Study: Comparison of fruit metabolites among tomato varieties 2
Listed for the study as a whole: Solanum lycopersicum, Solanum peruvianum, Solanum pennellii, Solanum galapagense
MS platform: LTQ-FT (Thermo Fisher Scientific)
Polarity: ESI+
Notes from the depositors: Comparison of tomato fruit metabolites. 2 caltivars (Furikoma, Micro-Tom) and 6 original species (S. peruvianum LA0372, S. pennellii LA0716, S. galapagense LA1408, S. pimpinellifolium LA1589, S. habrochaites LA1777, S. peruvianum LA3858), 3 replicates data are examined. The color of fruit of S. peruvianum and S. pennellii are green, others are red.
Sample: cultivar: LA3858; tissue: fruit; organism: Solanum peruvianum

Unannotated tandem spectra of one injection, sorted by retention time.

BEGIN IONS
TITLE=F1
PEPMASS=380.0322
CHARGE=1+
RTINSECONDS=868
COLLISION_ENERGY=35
311.9226 100
END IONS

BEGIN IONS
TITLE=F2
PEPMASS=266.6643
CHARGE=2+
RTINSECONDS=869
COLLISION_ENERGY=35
257.7997 100
222.0671 16
310.2032 13
311.2037 2
223.0881 2
258.7422 2
END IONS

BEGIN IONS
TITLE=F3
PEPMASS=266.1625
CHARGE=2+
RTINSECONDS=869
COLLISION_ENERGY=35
257.7741 100
222.1028 17
310.2194 13
311.3250 2
END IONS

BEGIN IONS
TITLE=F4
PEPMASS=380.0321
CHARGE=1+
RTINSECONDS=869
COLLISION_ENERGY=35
311.9204 100
END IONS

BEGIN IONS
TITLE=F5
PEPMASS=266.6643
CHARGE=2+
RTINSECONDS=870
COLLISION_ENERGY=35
257.8151 100
222.1010 15
310.2496 14
311.3051 3
258.8258 3
223.1560 3
END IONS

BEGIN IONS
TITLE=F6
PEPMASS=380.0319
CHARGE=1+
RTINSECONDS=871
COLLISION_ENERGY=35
311.9477 100
END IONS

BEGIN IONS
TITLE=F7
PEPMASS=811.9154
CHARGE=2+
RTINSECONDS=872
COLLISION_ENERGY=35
737.5938 100
736.9221 64
680.9738 52
788.9576 28
680.1882 24
1166.4998 19
723.5313 18
794.1575 15
666.9440 13
1165.5344 12
1222.5815 8
666.2252 8
1067.5558 7
728.2756 7
END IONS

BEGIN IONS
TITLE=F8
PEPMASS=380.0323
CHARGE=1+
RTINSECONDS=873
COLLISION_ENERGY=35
311.9141 100
END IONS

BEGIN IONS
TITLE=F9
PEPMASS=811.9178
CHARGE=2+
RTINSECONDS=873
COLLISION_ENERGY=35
737.4337 100
680.5367 63
736.6650 32
788.8124 18
1166.5231 17
681.3704 12
1165.4493 11
723.6698 9
794.4645 9
666.8381 8
722.8362 8
1223.5608 7
789.4941 6
793.7190 6
END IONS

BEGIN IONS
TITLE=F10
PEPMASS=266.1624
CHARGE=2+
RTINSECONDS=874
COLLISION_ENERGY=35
222.1294 100
310.2604 89
257.7747 28
311.2770 11
223.1678 10
367.2535 8
184.3056 8
293.2151 5
123.1008 5
239.1664 3
END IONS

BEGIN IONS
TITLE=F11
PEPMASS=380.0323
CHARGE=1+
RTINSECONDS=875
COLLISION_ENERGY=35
311.9657 100
END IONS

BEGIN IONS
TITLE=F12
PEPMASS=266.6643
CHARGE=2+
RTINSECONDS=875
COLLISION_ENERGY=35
222.1561 100
310.2542 85
257.8282 26
311.2114 15
223.1272 14
184.2679 8
367.2970 6
123.1698 5
293.2684 5
239.1417 2
END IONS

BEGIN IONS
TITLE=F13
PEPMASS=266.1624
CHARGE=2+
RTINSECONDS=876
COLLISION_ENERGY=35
222.1374 100
310.1678 89
257.7701 29
311.2145 12
223.1008 11
367.2299 8
293.1996 7
123.1131 7
184.1327 6
239.3001 2
END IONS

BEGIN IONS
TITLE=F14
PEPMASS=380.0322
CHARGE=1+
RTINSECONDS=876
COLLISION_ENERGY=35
311.9620 100
END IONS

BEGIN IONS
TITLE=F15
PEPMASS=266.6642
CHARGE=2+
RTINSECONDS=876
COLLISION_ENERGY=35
222.1259 100
310.2651 84
257.7980 23
311.2639 14
223.1785 11
184.2765 10
367.2299 6
293.2365 6
123.1530 5
END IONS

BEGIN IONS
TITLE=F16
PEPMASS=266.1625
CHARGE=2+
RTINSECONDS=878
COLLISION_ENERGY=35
222.1156 100
310.1980 82
257.7770 27
311.2679 13
367.2603 9
223.2416 8
184.1676 6
123.1293 6
293.2719 6
239.0976 2
165.1703 2
END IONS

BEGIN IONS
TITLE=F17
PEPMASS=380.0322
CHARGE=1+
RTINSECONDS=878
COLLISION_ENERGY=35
311.9564 100
END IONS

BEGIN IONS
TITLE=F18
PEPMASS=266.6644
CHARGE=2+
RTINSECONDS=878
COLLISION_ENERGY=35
222.1287 100
310.2135 82
257.7939 29
311.2247 14
223.1203 12
184.2471 8
367.2986 7
293.2398 6
123.1074 5
249.1027 3
177.0827 2
239.2208 2
248.1326 2
END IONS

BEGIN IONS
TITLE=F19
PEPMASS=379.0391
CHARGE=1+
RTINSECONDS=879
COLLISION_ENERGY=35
310.9473 100
309.9632 33
END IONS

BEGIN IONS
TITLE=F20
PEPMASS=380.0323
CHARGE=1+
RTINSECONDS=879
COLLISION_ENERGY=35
311.9107 100
END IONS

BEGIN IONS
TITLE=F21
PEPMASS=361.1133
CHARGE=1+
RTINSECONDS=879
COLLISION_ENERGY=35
199.1467 100
343.0399 14
189.2161 9
344.0135 7
181.0179 7
286.1297 6
268.1913 4
299.0530 4
296.8612 3
349.8548 3
326.2516 3
230.0650 3
341.9510 3
327.9254 2
END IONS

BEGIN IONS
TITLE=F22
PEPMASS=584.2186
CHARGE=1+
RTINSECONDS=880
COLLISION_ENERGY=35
294.9423 100
324.8611 29
456.7405 18
404.2723 17
404.8878 16
258.9605 16
207.0337 8
241.0424 7
225.1292 6
223.0104 5
566.1463 4
271.0381 3
482.4177 3
254.8823 2
END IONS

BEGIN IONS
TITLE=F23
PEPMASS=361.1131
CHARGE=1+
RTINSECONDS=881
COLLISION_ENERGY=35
199.1208 100
344.0888 30
343.1253 29
352.3758 15
286.1050 14
189.1390 9
317.0554 9
230.1889 9
265.0524 9
211.1731 8
325.1996 6
315.1193 6
214.2713 5
174.9253 5
END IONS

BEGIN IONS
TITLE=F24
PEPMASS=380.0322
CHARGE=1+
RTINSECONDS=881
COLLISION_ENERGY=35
311.9152 100
END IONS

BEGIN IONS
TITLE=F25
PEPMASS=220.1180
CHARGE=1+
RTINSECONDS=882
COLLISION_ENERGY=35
202.0878 100
90.1221 41
184.1101 30
174.0756 6
116.1561 5
END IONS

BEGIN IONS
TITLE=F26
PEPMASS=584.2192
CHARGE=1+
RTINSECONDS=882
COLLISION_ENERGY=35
295.0218 100
404.8697 30
324.9330 25
258.8912 24
456.7775 18
404.0607 16
242.8892 11
241.0528 10
225.0575 10
434.5333 5
422.1246 4
421.2047 4
289.0458 4
566.2023 4
END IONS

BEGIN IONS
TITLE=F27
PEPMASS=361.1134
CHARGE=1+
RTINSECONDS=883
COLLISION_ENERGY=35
199.1063 100
343.1648 46
230.1853 20
352.0171 15
344.1930 14
214.0379 11
239.0911 9
223.0430 8
286.2070 8
326.0060 8
185.1407 7
268.0325 7
181.1511 7
297.1646 7
END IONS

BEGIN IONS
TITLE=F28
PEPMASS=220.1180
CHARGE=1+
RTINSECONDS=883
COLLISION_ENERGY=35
202.1359 100
90.0751 40
184.0686 24
116.1064 6
174.1477 5
END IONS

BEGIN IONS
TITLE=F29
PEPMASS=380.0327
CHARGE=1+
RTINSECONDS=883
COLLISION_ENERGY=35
311.9533 100
END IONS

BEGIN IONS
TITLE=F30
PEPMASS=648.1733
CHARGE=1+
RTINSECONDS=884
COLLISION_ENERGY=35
486.0844 100
630.1140 12
357.0671 7
264.1635 6
468.1216 3
411.1379 3
393.0506 2
END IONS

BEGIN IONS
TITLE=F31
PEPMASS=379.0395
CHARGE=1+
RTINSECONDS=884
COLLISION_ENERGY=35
310.9601 100
310.0038 32
316.9758 3
END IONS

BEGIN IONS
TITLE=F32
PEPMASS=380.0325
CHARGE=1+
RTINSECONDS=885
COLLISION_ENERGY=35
311.9325 100
END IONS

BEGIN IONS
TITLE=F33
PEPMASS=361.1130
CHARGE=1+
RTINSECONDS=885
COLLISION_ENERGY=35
199.1791 100
343.2867 59
344.2471 38
230.2129 34
210.1615 18
211.0798 17
213.0408 15
238.9814 13
214.1216 12
333.2383 12
314.9689 11
280.1969 10
186.2348 9
273.0550 8
END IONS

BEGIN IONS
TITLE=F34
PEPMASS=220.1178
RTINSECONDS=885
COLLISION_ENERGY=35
202.0767 100
90.0860 43
184.1927 28
116.1063 4
72.0786 3
END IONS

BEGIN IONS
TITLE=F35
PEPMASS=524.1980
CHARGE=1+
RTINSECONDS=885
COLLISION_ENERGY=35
344.9625 100
182.9279 50
249.0249 49
165.1367 31
291.0544 24
231.1126 23
309.0717 21
324.9309 19
344.3512 18
273.0793 11
362.1694 6
327.2072 5
225.1186 5
189.2380 4
END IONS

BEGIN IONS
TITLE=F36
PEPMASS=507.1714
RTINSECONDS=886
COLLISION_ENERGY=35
497.8316 100
345.1330 91
489.1064 78
491.0735 42
250.2039 38
418.0079 31
461.3794 30
490.2348 28
412.4794 21
426.1983 21
415.8492 20
310.0791 19
349.7061 19
449.3385 18
END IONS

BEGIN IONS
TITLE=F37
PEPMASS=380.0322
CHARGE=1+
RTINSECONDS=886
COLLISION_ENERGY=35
311.9641 100
END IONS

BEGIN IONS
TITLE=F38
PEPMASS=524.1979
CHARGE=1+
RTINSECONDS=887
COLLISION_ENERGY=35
344.7630 100
182.9734 43
248.9679 41
165.0251 28
308.9551 23
291.1610 21
324.8513 21
231.1091 20
273.0867 14
326.9797 9
362.0899 5
207.1321 5
225.0246 4
162.8285 3
END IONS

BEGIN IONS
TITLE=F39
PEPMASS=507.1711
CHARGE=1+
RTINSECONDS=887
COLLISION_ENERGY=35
498.0741 100
489.0858 82
441.4095 67
491.2140 53
418.4795 49
446.0220 45
490.1879 40
433.2332 39
345.1163 33
464.2455 33
442.5117 32
498.8982 31
458.8500 27
481.2958 27
END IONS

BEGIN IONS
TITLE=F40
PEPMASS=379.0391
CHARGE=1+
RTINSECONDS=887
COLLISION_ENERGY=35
310.9707 100
309.9966 31
END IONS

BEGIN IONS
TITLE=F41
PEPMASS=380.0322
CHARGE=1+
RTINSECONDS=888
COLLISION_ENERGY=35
311.9587 100
END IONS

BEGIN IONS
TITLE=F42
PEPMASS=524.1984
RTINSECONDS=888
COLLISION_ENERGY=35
344.8699 100
249.0863 51
183.0095 46
165.0181 34
291.0532 25
309.0742 24
325.0397 22
231.0947 22
344.2234 16
273.0793 12
326.9409 11
506.2674 7
362.0765 5
225.1701 4
END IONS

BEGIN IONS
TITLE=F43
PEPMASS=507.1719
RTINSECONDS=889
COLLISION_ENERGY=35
344.9649 100
489.1181 97
497.9439 57
464.2701 56
481.9063 51
490.1431 49
433.7658 28
373.2795 27
361.8679 26
323.2942 26
438.8753 26
313.3272 24
250.2955 22
242.2382 22
END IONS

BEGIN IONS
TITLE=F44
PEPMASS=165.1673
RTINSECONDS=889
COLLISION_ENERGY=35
146.1716 100
127.1338 40
57.0811 6
END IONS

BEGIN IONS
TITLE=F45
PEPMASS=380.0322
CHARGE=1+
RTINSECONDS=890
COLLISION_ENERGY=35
311.8918 100
END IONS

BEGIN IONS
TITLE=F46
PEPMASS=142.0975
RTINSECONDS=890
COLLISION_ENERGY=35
98.0538 100
124.0837 48
97.1357 11
125.1598 5
138.9279 4
110.0444 3
111.8937 3
100.9762 3
104.0808 2
113.1542 2
END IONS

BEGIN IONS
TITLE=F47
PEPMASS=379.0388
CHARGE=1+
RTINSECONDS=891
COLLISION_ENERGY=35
310.9434 100
309.9945 32
END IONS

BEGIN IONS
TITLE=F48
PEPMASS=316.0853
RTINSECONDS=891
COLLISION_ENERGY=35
122.0481 100
195.0700 49
298.1621 20
292.8547 16
147.1028 7
184.0943 6
304.1667 4
288.0130 3
270.1523 3
165.1559 2
281.0515 2
154.0851 2
116.0717 2
229.7790 2
END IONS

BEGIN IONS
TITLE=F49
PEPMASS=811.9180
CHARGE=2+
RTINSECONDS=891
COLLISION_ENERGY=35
737.6608 100
736.8610 69
680.8177 65
788.9333 33
723.2242 20
1166.5608 17
1165.5815 14
794.1752 11
680.0037 11
667.0191 9
666.4022 9
728.9261 7
1223.4500 6
1066.5151 6
END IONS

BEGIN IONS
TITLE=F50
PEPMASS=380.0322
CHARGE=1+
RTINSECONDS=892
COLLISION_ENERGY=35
311.9172 100
END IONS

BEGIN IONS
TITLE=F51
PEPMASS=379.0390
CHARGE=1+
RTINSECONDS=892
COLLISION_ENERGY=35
310.9727 100
310.0076 31
END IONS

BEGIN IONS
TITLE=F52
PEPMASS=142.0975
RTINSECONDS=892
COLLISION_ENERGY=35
97.9948 100
124.1636 51
125.1220 15
133.0707 4
84.0891 3
99.1060 2
END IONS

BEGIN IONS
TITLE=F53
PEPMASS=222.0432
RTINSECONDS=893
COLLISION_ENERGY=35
203.9610 100
176.0330 55
174.0172 53
152.1304 9
END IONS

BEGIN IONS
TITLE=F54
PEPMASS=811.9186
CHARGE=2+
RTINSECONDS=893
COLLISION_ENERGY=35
737.3530 100
680.9037 67
736.7328 64
737.9576 38
680.2111 35
788.8239 30
723.1325 28
1166.5010 24
794.1043 20
1165.5648 17
1223.6353 14
1066.4473 11
1164.6046 10
666.6813 10
END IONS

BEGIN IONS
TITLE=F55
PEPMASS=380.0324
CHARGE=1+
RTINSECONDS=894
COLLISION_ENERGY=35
311.9501 100
END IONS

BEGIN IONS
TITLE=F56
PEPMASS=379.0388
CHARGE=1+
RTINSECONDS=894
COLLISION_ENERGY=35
310.9693 100
310.0522 40
END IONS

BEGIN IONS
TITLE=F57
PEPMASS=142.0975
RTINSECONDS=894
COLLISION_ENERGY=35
97.9915 100
124.0877 31
125.1523 12
97.0248 4
END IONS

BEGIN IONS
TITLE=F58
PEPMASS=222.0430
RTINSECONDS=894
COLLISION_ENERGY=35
203.9569 100
176.1315 54
174.0799 50
152.1162 12
119.0288 2
END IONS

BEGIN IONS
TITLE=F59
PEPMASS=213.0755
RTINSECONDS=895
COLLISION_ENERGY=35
155.0627 100
195.0208 36
163.0569 22
167.1305 4
END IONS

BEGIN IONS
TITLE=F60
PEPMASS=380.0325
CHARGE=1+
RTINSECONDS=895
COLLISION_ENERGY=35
311.9142 100
END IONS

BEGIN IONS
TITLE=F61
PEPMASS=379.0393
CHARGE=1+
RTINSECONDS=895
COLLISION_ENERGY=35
310.9183 100
309.9161 34
END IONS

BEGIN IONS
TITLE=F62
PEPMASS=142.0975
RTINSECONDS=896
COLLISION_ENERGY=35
98.0122 100
124.0370 46
113.8700 16
125.1638 13
60.0839 6
114.8522 5
END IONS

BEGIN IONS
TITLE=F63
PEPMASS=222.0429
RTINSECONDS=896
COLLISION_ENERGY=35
203.9718 100
176.0413 58
174.0684 49
152.0196 21
162.1850 2
END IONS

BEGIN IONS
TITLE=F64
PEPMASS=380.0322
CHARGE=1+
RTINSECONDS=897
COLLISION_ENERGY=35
311.9046 100
END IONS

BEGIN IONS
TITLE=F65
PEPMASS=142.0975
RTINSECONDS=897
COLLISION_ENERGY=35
98.1243 100
114.1477 10
125.1358 6
101.1163 5
110.0552 5
70.0837 3
86.0979 2
128.1569 2
END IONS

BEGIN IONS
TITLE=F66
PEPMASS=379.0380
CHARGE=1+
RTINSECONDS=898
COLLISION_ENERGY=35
310.9710 100
309.9932 32
END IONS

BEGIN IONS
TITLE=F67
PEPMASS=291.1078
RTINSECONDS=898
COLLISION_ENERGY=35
129.1117 100
272.1874 10
273.1375 9
255.2369 7
237.1245 3
217.0989 3
END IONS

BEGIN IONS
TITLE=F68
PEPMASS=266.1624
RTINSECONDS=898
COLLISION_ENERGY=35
123.0570 100
165.0715 45
184.1321 44
249.1370 5
222.1330 5
238.0419 3
124.1089 2
END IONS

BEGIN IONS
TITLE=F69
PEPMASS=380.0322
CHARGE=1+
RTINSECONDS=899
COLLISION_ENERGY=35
311.9704 100
END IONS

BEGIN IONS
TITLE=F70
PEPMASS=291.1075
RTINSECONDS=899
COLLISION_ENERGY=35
129.1523 100
237.1187 7
273.2583 7
272.2039 5
255.2974 4
245.1475 4
END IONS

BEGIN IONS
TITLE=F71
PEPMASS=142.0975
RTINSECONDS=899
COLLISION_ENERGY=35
98.0715 100
123.9807 45
125.1423 30
114.1011 24
132.9630 8
96.0899 6
84.0797 5
97.0901 5
79.0658 4
126.9728 3
71.9449 2
END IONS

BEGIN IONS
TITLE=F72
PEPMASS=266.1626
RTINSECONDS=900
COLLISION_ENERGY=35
123.1518 100
165.0013 57
184.1290 47
249.1510 9
222.0027 6
237.9845 4
184.8246 4
248.1060 3
258.2885 3
163.1201 2
END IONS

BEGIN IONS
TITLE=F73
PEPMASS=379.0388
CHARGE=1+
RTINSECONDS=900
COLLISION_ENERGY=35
311.0499 100
310.1146 39
END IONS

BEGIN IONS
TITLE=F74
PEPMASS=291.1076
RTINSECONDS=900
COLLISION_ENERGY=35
129.0598 100
255.1009 8
237.1607 6
273.1671 5
END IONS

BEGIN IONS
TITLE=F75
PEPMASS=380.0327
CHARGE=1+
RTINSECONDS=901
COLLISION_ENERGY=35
311.9075 100
END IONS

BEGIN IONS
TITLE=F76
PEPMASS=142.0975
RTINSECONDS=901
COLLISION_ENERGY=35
98.0991 100
124.1508 52
100.1324 41
107.1428 28
60.0601 13
79.0974 8
101.1307 6
83.0785 5
96.0071 5
110.1012 4
95.1119 4
81.0709 2
END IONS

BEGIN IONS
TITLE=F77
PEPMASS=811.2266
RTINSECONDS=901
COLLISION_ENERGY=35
736.9755 100
736.2963 95
680.5319 49
679.7563 48
788.1666 28
665.9762 19
649.0792 18
723.0591 15
793.5291 13
722.3009 11
631.2222 10
727.8586 10
801.6642 8
792.7872 8
END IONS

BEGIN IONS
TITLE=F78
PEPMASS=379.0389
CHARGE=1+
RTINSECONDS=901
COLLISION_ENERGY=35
311.0164 100
310.0043 31
END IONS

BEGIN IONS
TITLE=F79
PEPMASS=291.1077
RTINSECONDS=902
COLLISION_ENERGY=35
255.2574 100
237.2079 77
273.2019 55
175.1541 12
245.1859 8
101.1312 8
217.1571 7
176.9896 5
218.1460 5
224.1368 5
282.3263 3
247.2576 3
264.2343 2
157.1221 2
END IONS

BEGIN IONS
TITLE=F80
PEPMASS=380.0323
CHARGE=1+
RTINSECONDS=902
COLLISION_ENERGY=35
311.9525 100
END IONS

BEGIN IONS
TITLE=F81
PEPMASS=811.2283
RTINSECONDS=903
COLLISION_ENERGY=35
737.0153 100
736.2746 98
680.5254 48
679.8295 43
788.1442 37
722.5928 26
649.2445 25
666.0912 23
793.5346 16
801.6835 12
648.3572 10
727.6882 9
788.9752 7
631.1435 7
END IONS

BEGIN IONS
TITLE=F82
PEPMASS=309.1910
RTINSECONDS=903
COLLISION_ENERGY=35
282.0905 100
245.0551 82
281.0227 80
246.0242 72
291.1119 60
244.1287 35
266.9884 28
268.0028 28
204.1194 19
202.0675 16
300.0255 16
203.0504 14
273.2137 13
209.1839 12
END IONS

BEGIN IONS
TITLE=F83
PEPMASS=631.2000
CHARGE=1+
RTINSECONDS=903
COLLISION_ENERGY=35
469.0471 100
307.0559 32
613.0805 3
451.1785 2
END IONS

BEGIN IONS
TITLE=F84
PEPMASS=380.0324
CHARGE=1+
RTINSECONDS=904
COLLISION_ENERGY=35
311.9065 100
END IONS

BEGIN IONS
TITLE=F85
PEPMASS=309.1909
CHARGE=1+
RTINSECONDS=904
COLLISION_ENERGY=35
282.0296 100
245.0450 92
281.0579 89
246.1173 72
291.1566 68
244.0636 45
299.9026 34
268.0499 30
203.0688 26
266.9744 25
204.0223 16
209.1183 15
273.1775 14
165.0943 14
END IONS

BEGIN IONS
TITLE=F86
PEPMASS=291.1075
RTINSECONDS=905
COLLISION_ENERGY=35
255.1069 100
237.2087 67
129.0893 51
273.2159 31
175.1723 7
245.0855 6
217.2096 4
218.1569 4
210.1463 3
219.1431 2
189.0797 2
END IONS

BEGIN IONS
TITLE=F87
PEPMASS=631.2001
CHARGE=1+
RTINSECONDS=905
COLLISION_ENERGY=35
469.0538 100
307.0989 24
462.9886 9
549.9413 7
612.9817 6
587.3837 5
593.4184 5
554.6100 3
288.9928 3
612.2023 2
451.1308 2
600.5107 2
448.4961 2
604.8308 2
END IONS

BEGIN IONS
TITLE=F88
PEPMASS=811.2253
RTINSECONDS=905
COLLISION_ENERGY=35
736.5899 100
680.4809 32
679.8061 31
788.5324 12
737.4613 11
787.8284 11
722.2772 9
792.9794 8
666.6174 8
665.8015 8
723.0692 8
801.6660 7
793.9579 6
727.6263 5
END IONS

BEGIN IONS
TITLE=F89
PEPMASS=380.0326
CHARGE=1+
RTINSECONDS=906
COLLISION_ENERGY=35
311.9246 100
END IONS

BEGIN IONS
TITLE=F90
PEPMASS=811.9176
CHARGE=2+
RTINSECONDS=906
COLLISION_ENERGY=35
737.4992 100
680.9681 47
736.7622 44
680.2009 26
788.9544 23
1166.5425 17
649.2493 15
1165.6320 15
794.2314 13
666.9891 12
723.5244 12
1067.4197 8
666.1906 8
1223.5905 7
END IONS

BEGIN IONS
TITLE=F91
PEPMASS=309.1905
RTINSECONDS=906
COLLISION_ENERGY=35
282.1183 100
299.9016 93
245.0574 79
281.0504 78
246.0529 77
291.1828 48
244.0049 31
268.0402 30
267.0145 30
204.0478 18
201.9857 15
209.1576 14
203.0584 14
247.1348 13
END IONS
